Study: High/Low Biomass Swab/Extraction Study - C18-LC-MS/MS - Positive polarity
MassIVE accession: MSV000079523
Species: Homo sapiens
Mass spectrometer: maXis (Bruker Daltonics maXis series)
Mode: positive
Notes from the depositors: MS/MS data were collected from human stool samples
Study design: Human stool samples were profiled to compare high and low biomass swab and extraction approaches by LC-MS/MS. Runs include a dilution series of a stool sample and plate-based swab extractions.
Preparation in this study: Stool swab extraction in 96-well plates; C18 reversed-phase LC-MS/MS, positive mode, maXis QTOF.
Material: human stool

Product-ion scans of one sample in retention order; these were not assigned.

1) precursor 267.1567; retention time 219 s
    97.098   20
    101.056   23
    105.034   38
    105.971   5
    109.099   29
    125.056   28
    132.982   21
    147.010   23
    150.033   28
    172.102   40
    186.016   23
    186.119   44
    190.934   28
    195.188   3
    198.962   27
    199.054   22
    205.219   21
    209.056   24
    212.955   19
    215.058   30
    239.150   26
    248.068   19
    249.043   32
    254.910   34
    263.033   12
    265.247   40
    267.159   100

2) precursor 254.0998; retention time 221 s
    87.043   76
    105.036   38
    113.057   31
    115.997   36
    134.966   44
    135.081   19
    163.074   25
    171.948   38
    172.095   100
    173.097   26
    181.936   32
    187.026   29
    190.103   39
    193.998   26
    194.087   36
    195.044   29
    211.070   23
    212.007   25
    213.004   40
    215.067   25
    217.197   19
    225.094   35
    229.013   20
    231.106   31
    239.154   24
    247.947   24
    250.936   21
    254.103   79

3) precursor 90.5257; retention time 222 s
    79.016   26
    86.018   19
    87.002   30
    88.023   100
    88.111   15

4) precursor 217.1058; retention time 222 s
    95.046   19
    105.033   41
    106.035   14
    113.961   13
    125.987   16
    133.076   12
    133.965   13
    139.008   12
    144.994   13
    156.134   15
    160.994   17
    162.009   18
    174.993   13
    176.935   18
    179.004   14
    188.003   15
    194.043   12
    194.991   14
    195.048   31
    196.089   17
    196.125   20
    197.967   24
    201.917   13
    204.053   13
    207.061   17
    207.095   14
    212.002   17
    217.105   100

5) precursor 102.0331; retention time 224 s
    75.010   14
    79.017   63
    88.023   100
    89.026   4
    91.027   10
    97.029   36
    99.896   5
    99.990   3

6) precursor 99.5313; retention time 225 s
    87.004   18
    88.023   100
    96.010   21
    97.010   10
    98.006   27

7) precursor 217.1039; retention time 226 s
    88.015   10
    100.988   15
    105.032   16
    106.966   18
    116.002   12
    123.070   8
    139.043   8
    141.970   17
    151.976   8
    152.950   10
    158.079   15
    160.992   10
    161.008   15
    163.000   9
    168.968   11
    179.001   11
    181.089   13
    183.099   12
    195.049   26
    196.045   15
    197.007   24
    198.116   9
    198.143   9
    202.010   12
    207.057   16
    209.042   16
    215.020   12
    217.101   100

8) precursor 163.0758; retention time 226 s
    76.102   71
    81.964   82
    105.034   84
    106.043   72
    107.053   66
    110.040   100
    119.045   79
    127.097   66
    128.026   65
    134.982   97
    139.984   71
    143.995   25
    146.033   68
    149.064   99
    149.973   84
    151.072   99
    153.017   87

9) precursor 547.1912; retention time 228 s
    115.958   8
    153.007   7
    161.996   9
    187.861   8
    233.038   7
    233.076   14
    235.088   7
    237.064   8
    279.330   7
    301.111   8
    323.850   7
    333.985   12
    337.030   7
    337.102   100
    337.213   7
    337.763   7
    338.105   18
    351.165   7
    381.138   7
    405.034   7
    441.077   7
    450.716   7
    464.175   7
    488.366   8
    493.092   9
    508.024   10
    516.023   7
    526.536   11

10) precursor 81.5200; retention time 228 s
    79.023   38
    79.517   100

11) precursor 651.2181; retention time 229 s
    194.120   10
    237.147   6
    238.248   9
    249.160   6
    298.289   6
    313.205   6
    318.165   8
    337.103   100
    337.191   6
    338.112   34
    339.107   17
    340.185   6
    340.418   7
    371.036   6
    371.454   6
    383.797   7
    441.437   6
    461.997   8
    462.951   9
    477.453   7
    492.025   7
    508.257   9
    510.124   7
    511.548   7
    551.441   7
    561.986   6
    611.133   6
    617.441   8

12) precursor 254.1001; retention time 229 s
    87.044   29
    97.063   29
    105.030   25
    135.965   20
    150.065   2
    157.027   28
    158.023   24
    169.043   7
    170.977   11
    171.963   14
    172.097   100
    173.105   29
    186.124   19
    191.960   15
    194.090   31
    195.008   27
    195.058   9
    195.911   17
    200.133   21
    213.031   16
    213.147   6
    214.012   21
    214.769   8
    218.069   32
    221.065   21
    239.156   20
    254.098   77

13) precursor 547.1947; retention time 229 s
    116.965   8
    119.086   7
    215.014   8
    233.079   22
    234.087   8
    295.163   7
    317.031   7
    320.165   8
    331.223   9
    337.106   100
    338.108   31
    339.971   7
    350.886   10
    358.028   7
    365.131   7
    373.207   8
    397.416   7
    433.527   8
    439.984   8
    461.096   8
    467.083   9
    490.984   8
    497.603   12
    510.012   9
    526.984   10
    527.942   8
    528.024   7
    542.013   9

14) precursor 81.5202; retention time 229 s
    79.002   60
    79.016   100
    79.078   19

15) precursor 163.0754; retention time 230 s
    80.941   51
    105.033   65
    119.047   33
    125.983   43
    128.050   63
    129.000   56
    133.841   18
    137.041   37
    138.982   56
    139.012   54
    139.923   17
    139.980   51
    140.061   100
    144.999   33
    145.104   31
    151.063   47
    160.071   55
    163.078   83

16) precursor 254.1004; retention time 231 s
    99.046   32
    105.031   68
    112.080   28
    117.006   24
    135.968   38
    138.961   32
    149.132   27
    159.119   43
    163.077   24
    170.995   31
    172.099   32
    173.103   49
    183.040   40
    194.029   27
    199.111   44
    209.062   34
    211.915   24
    214.831   28
    215.058   24
    222.062   31
    225.100   51
    230.945   43
    231.012   27
    231.980   33
    234.156   27
    239.145   31
    245.146   29
    254.099   100

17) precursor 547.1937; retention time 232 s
    115.959   7
    155.085   5
    179.003   6
    182.046   5
    223.026   5
    229.067   6
    231.922   8
    233.081   10
    304.998   6
    337.106   100
    337.198   8
    338.104   16
    341.931   6
    392.166   6
    418.956   6
    423.408   6
    432.936   6
    434.111   6
    435.102   10
    459.019   6
    467.195   6
    474.070   6
    480.978   7
    482.148   7
    496.493   7
    497.047   6
    506.287   6
    510.344   5

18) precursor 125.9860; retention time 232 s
    81.015   34
    84.958   100
    84.972   39
    98.106   42
    98.969   55
    111.994   48
    112.026   37
    113.955   37
    115.049   47
    116.000   29
    120.981   40
    125.988   38

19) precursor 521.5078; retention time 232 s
    133.085   52
    208.109   35
    233.083   46
    259.726   35
    268.893   42
    278.958   41
    284.038   37
    307.050   38
    311.280   49
    330.998   46
    335.186   42
    336.279   38
    358.058   48
    358.958   35
    365.140   37
    366.139   38
    366.786   35
    382.812   35
    395.168   35
    462.245   36
    483.222   39
    489.488   39
    498.495   100
    498.555   39
    499.007   46
    507.501   49
    508.008   39
    516.489   36

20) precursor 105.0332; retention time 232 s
    86.965   55
    93.003   69
    102.032   34
    102.966   34
    105.036   100

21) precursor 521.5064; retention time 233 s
    224.978   48
    226.124   47
    246.006   47
    248.905   37
    256.962   41
    258.056   33
    282.068   47
    282.953   40
    304.984   36
    311.260   33
    317.176   33
    333.393   62
    338.107   40
    366.881   45
    400.179   38
    404.498   48
    406.973   38
    407.009   41
    415.026   47
    418.134   44
    435.081   45
    455.151   36
    456.857   36
    484.284   36
    485.129   33
    498.481   39
    498.995   100
    507.499   37

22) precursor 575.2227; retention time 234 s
    136.079   17
    172.096   15
    233.078   13
    261.112   37
    262.113   14
    296.051   12
    300.932   12
    311.049   14
    312.038   15
    337.108   50
    338.103   22
    363.117   16
    365.135   100
    366.141   39
    366.219   13
    369.150   12
    397.876   13
    402.074   12
    407.053   12
    418.407   15
    419.001   14
    491.967   19
    511.125   17
    532.984   13
    537.058   14
    542.485   13
    564.577   13
    571.671   23

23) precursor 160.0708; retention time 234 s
    91.055   31
    95.089   56
    97.969   50
    97.994   38
    101.950   42
    102.012   46
    113.968   45
    115.095   52
    115.985   74
    119.980   64
    126.041   47
    131.122   50
    136.009   32
    137.038   38
    141.089   53
    141.957   100
    143.962   30
    143.998   50
    147.188   14
    149.042   49
    149.066   50
    158.068   56

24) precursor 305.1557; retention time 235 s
    99.122   22
    105.034   17
    112.991   17
    119.082   21
    121.012   26
    127.146   21
    142.015   17
    143.995   23
    158.010   19
    162.964   18
    178.947   17
    190.056   29
    192.997   20
    200.108   20
    202.936   22
    219.071   21
    225.020   20
    229.088   21
    238.082   18
    241.008   18
    241.079   28
    248.047   17
    260.075   19
    265.065   20
    272.084   21
    277.124   32
    303.174   18
    305.159   100

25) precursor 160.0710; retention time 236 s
    81.065   58
    97.967   55
    98.974   28
    99.032   18
    108.020   61
    114.002   22
    129.041   71
    141.087   65
    141.963   46
    143.995   45
    145.064   100
    145.145   43
    152.086   52
    158.043   64

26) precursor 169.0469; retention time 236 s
    95.083   39
    107.009   53
    110.002   51
    124.082   31
    130.088   24
    134.936   36
    141.099   45
    143.059   36
    145.013   30
    148.065   100
    157.953   63
    158.070   13
    159.052   53
    161.046   67
    166.009   54
    166.050   58
    167.040   49
    169.045   48

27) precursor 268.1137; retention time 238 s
    87.041   53
    92.127   46
    94.074   59
    112.127   50
    127.083   24
    128.044   38
    149.066   43
    152.042   45
    157.990   40
    163.040   41
    172.094   100
    186.116   63
    191.107   63
    195.122   61
    197.009   40
    199.057   45
    204.997   45
    205.074   41
    209.125   54
    211.201   13
    219.027   62
    219.086   63
    223.094   35
    228.941   40
    229.227   62
    247.080   84
    251.182   43
    265.101   37

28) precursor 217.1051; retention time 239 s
    85.067   36
    97.067   35
    97.992   21
    105.033   49
    121.102   24
    135.114   19
    141.877   19
    158.053   18
    158.077   23
    158.996   20
    160.987   43
    163.033   27
    175.986   16
    177.056   26
    181.036   20
    181.078   20
    181.119   21
    183.107   22
    195.048   28
    197.015   20
    198.012   23
    200.133   23
    204.974   23
    205.060   30
    211.096   25
    213.022   22
    215.020   27
    217.105   100

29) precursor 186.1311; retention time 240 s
    75.027   7
    77.003   8
    83.082   6
    84.958   9
    85.065   9
    89.040   10
    100.063   6
    127.074   8
    127.093   14
    135.084   7
    141.087   7
    143.998   6
    145.105   40
    145.968   7
    146.107   8
    146.150   7
    152.951   6
    161.102   7
    162.008   14
    163.002   9
    163.024   6
    163.116   100
    164.119   34
    169.100   7
    181.126   11
    182.091   7
    182.124   17
    186.132   50

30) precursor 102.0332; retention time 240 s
    79.018   100
    88.023   87
    88.071   6
    93.897   17
    97.029   39
    100.037   23
